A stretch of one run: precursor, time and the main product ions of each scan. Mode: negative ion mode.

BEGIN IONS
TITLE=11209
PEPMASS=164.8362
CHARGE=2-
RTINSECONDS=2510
164.836 100
113.219 1
109.323 1
82.362 1
112.996 1
59.620 1
75.296 1
79.627 1
159.714 1
54.160 1
END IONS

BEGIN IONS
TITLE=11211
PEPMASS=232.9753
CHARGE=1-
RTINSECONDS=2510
59.013 100
188.986 6
214.914 3
END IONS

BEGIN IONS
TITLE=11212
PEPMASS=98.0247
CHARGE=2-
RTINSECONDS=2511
98.025 100
71.014 1
70.029 1
70.846 1
94.822 1
92.642 1
100.870 1
51.023 1
56.298 1
END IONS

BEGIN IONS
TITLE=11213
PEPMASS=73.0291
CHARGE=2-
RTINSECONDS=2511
73.029 100
88.527 1
75.423 1
70.371 1
86.582 1
76.896 1
68.472 1
54.379 1
77.869 1
68.937 1
50.998 1
END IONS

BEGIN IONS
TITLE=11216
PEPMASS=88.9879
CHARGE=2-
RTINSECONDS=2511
59.013 100
60.993 37
88.988 27
91.634 5
91.239 4
71.962 3
97.181 3
50.381 3
91.772 3
59.425 3
52.745 3
69.532 3
72.487 3
70.918 3
67.778 3
70.654 3
51.657 3
END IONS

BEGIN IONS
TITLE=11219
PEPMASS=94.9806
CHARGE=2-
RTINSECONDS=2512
76.970 100
94.981 53
END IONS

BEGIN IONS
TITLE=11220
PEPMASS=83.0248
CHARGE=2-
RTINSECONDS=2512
83.025 100
65.014 12
81.034 4
63.172 3
74.584 3
73.839 3
76.256 3
60.715 2
50.764 2
END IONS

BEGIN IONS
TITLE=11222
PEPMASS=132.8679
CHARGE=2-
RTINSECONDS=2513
132.868 100
115.004 13
71.013 6
72.993 2
75.008 1
59.013 1
76.970 1
89.024 1
END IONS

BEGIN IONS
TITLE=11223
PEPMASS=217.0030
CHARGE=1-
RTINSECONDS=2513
59.013 100
174.993 44
217.003 7
END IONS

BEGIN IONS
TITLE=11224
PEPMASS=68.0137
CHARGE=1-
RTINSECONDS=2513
68.014 100
50.003 58
65.998 2
END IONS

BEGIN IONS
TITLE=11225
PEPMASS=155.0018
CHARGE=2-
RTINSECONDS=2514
91.633 100
59.013 95
172.958 79
96.970 68
111.082 68
137.061 45
118.729 45
128.036 44
66.125 43
91.635 43
70.604 42
101.296 42
119.008 40
62.706 40
61.455 40
172.464 39
78.428 39
70.792 37
66.592 35
59.566 33
64.698 33
END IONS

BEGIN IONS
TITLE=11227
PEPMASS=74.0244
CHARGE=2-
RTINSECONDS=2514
74.024 100
57.993 55
58.005 15
84.291 2
50.227 1
67.120 1
53.006 1
END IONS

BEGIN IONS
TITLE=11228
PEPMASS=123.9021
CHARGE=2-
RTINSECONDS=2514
123.902 100
129.252 1
140.804 1
78.516 1
END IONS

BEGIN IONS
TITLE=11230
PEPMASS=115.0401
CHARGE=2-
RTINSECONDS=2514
71.050 100
115.040 55
73.040 25
59.013 18
97.030 5
71.013 4
121.252 2
110.035 2
81.460 2
83.560 2
60.903 2
END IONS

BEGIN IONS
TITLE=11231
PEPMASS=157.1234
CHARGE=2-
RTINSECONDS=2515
157.123 100
97.066 7
113.097 6
139.077 5
75.008 4
112.923 2
113.061 2
114.989 2
135.650 1
59.013 1
137.840 1
124.932 1
83.014 1
149.797 1
71.050 1
70.373 1
73.029 1
118.662 1
94.850 1
83.913 1
57.034 1
68.515 1
END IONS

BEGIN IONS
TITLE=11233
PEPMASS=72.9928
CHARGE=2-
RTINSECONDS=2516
72.993 100
87.215 1
56.241 1
76.240 1
88.178 1
65.442 1
62.203 1
69.481 1
END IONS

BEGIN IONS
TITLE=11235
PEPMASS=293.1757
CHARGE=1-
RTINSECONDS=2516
221.155 100
236.105 80
220.147 48
71.013 7
192.116 3
END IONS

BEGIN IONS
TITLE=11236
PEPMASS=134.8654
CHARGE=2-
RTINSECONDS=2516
134.865 100
76.970 1
END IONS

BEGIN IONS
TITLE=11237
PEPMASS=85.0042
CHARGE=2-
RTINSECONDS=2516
85.004 100
57.993 10
81.422 1
75.087 1
88.155 1
81.676 1
77.884 1
59.995 1
55.603 1
100.949 1
56.371 1
51.550 1
53.516 1
END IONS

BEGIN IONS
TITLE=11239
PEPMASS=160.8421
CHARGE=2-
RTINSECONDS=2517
160.842 100
125.900 8
123.902 3
178.859 1
99.045 1
145.891 1
116.949 1
117.469 1
177.358 1
86.117 1
156.133 1
115.263 1
174.529 1
136.759 1
121.276 1
139.717 1
90.601 1
END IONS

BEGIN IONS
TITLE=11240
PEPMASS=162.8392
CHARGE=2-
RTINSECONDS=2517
162.839 100
125.900 4
119.050 3
127.897 1
119.073 1
111.653 1
184.771 1
178.303 1
114.542 1
74.952 1
152.117 1
151.355 1
131.398 1
104.732 1
155.070 1
108.269 1
91.146 1
67.017 1
92.279 1
75.662 1
140.009 1
65.090 1
END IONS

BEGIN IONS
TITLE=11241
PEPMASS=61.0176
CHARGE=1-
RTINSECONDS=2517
61.018 100
60.988 10
60.993 6
END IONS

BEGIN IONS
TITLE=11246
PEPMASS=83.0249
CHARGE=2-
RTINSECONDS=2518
83.025 100
65.014 14
68.001 6
65.998 3
58.801 1
102.914 1
94.248 1
79.195 1
66.399 1
64.984 1
69.619 1
76.049 1
END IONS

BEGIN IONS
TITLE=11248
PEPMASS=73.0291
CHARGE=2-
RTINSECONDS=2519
73.029 100
84.364 1
81.790 1
80.513 1
87.689 1
88.266 1
66.462 1
64.145 1
61.157 1
56.853 1
50.288 1
50.987 1
50.717 1
53.262 1
END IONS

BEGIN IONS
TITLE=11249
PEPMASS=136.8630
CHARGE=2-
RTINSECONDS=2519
136.863 100
59.013 3
92.977 3
93.035 2
94.981 1
119.025 1
96.009 1
END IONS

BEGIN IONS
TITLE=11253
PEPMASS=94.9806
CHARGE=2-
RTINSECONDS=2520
76.970 100
94.981 55
68.014 7
END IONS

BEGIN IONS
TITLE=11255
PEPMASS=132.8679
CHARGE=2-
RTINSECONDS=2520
132.868 100
115.004 1
END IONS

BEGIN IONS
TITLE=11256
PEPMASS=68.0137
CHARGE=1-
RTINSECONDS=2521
68.014 100
50.003 49
65.998 3
END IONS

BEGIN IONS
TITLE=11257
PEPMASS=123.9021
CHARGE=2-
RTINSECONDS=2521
123.902 100
82.041 1
END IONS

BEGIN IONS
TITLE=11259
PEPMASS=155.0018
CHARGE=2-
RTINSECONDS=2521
84.045 100
172.958 49
83.050 41
111.056 40
128.035 33
66.009 29
98.025 27
84.009 25
93.078 25
96.969 25
172.432 25
78.959 24
137.978 22
98.693 22
61.610 21
78.942 20
63.030 19
64.851 19
58.029 18
65.880 18
61.076 18
54.480 17
END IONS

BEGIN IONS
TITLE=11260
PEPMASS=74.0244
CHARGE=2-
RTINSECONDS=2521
74.024 100
57.993 72
58.005 21
91.632 3
59.013 2
88.267 2
88.292 1
71.813 1
91.065 1
END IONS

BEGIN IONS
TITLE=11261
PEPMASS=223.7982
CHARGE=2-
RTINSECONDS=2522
123.902 100
125.900 80
223.798 25
126.056 3
END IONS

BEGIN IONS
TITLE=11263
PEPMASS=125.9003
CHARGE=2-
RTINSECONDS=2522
125.900 100
65.998 1
82.030 1
83.025 1
108.046 1
84.045 1
END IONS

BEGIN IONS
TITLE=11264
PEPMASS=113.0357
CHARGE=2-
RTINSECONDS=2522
86.025 100
113.036 59
69.034 23
71.025 20
57.993 20
85.029 16
68.995 13
96.009 10
72.009 9
68.014 5
102.281 4
58.029 4
120.934 4
92.687 4
128.278 4
84.480 4
57.362 4
79.982 4
102.967 4
75.434 3
100.400 3
55.562 3
END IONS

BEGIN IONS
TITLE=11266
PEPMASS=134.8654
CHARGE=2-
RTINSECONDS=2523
134.865 100
135.045 1
END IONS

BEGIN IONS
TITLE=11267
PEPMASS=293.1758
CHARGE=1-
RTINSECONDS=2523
221.155 100
236.105 75
220.147 46
71.013 6
192.115 5
274.881 5
193.160 3
293.178 2
END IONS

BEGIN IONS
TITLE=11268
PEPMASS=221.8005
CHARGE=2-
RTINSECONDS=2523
123.902 100
221.801 15
END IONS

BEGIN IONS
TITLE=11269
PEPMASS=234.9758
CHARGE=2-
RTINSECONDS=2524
59.013 100
134.866 30
136.863 14
131.973 9
132.868 6
175.963 6
130.965 2
END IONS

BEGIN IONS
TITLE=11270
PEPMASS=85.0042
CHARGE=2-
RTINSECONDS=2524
85.004 100
57.993 11
83.025 1
81.005 1
94.198 1
74.585 1
77.978 1
78.697 1
55.964 1
52.646 1
57.251 1
54.232 1
62.572 1
60.813 1
53.744 1
END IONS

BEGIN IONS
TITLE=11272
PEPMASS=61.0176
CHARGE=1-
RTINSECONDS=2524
61.018 100
60.993 6
60.988 4
END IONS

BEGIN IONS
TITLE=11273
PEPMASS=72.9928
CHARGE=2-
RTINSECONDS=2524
72.993 100
68.263 3
84.620 3
68.140 3
60.328 3
78.334 3
71.466 2
81.790 2
79.792 2
END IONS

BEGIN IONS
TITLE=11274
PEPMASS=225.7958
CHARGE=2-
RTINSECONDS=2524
125.900 100
127.897 27
123.902 25
225.796 23
END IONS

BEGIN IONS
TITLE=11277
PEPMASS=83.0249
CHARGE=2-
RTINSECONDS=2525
83.025 100
65.014 13
68.001 7
65.998 4
END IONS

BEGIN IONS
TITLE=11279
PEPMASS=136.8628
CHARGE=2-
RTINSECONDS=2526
136.863 100
92.977 8
59.013 8
93.035 1
94.981 1
119.025 1
96.009 1
67.030 1
83.014 1
59.889 1
END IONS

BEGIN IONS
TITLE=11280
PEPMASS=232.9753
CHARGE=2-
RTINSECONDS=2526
59.013 100
134.865 30
132.868 23
188.986 6
214.914 5
END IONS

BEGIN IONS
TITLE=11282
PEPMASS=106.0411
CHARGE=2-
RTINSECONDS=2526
106.041 100
65.014 11
64.019 9
79.030 1
65.998 1
END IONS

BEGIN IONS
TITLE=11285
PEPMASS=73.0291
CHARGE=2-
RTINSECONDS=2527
73.029 100
80.224 1
58.581 1
69.518 1
74.714 1
68.109 1
END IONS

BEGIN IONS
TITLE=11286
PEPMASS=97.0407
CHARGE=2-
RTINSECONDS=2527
78.959 100
97.041 14
END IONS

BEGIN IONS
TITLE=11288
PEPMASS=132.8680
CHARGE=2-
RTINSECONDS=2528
132.868 100
132.929 1
END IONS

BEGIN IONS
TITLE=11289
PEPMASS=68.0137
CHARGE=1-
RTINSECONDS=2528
68.014 100
50.003 57
65.998 3
END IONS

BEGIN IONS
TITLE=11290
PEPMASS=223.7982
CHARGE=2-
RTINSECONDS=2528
123.902 100
125.900 97
223.798 30
END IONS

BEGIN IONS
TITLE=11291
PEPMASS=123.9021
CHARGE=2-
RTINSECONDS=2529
123.902 100
82.041 2
82.029 1
74.137 1
END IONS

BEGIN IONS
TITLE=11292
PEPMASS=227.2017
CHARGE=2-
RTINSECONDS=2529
227.202 100
127.897 17
125.900 15
59.013 2
END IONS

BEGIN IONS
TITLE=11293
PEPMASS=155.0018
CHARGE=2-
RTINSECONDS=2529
113.061 100
91.632 70
59.013 37
96.970 33
95.050 31
172.958 29
66.009 22
137.061 19
101.797 19
111.082 18
116.722 18
84.045 18
111.636 17
145.710 17
144.356 17
139.785 16
100.204 16
100.754 16
68.965 15
94.827 15
64.546 14
57.034 14
END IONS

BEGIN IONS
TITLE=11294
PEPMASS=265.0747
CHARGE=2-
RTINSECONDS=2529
59.013 100
96.960 53
85.029 8
END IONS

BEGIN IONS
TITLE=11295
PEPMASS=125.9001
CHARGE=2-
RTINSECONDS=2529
125.900 100
83.025 1
71.470 1
END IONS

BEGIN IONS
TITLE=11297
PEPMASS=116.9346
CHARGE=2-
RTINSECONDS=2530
116.935 100
73.029 9
59.013 5
90.010 2
71.050 2
69.030 1
87.661 1
94.891 1
132.854 1
120.555 1
74.755 1
71.829 1
67.394 1
77.591 1
END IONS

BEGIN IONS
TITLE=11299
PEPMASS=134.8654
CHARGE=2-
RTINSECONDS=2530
134.865 100
135.045 1
END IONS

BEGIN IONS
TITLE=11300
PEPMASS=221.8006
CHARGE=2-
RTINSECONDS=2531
123.902 100
221.801 14
END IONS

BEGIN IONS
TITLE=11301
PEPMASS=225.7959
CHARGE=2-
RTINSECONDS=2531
125.900 100
123.902 24
127.897 24
225.796 21
END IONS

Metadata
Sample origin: Mus musculus
Mass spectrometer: Thermo Exactive Plus Orbitrap
Study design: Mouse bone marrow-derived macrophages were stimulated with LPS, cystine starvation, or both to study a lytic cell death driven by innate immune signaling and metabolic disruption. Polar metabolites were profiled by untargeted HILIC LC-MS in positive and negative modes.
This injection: material: bone marrow-derived macrophages; method: HILIC, negative mode; treatment: cystine starvation plus LPS; time: 9 h; genotype: wild type
Dataset: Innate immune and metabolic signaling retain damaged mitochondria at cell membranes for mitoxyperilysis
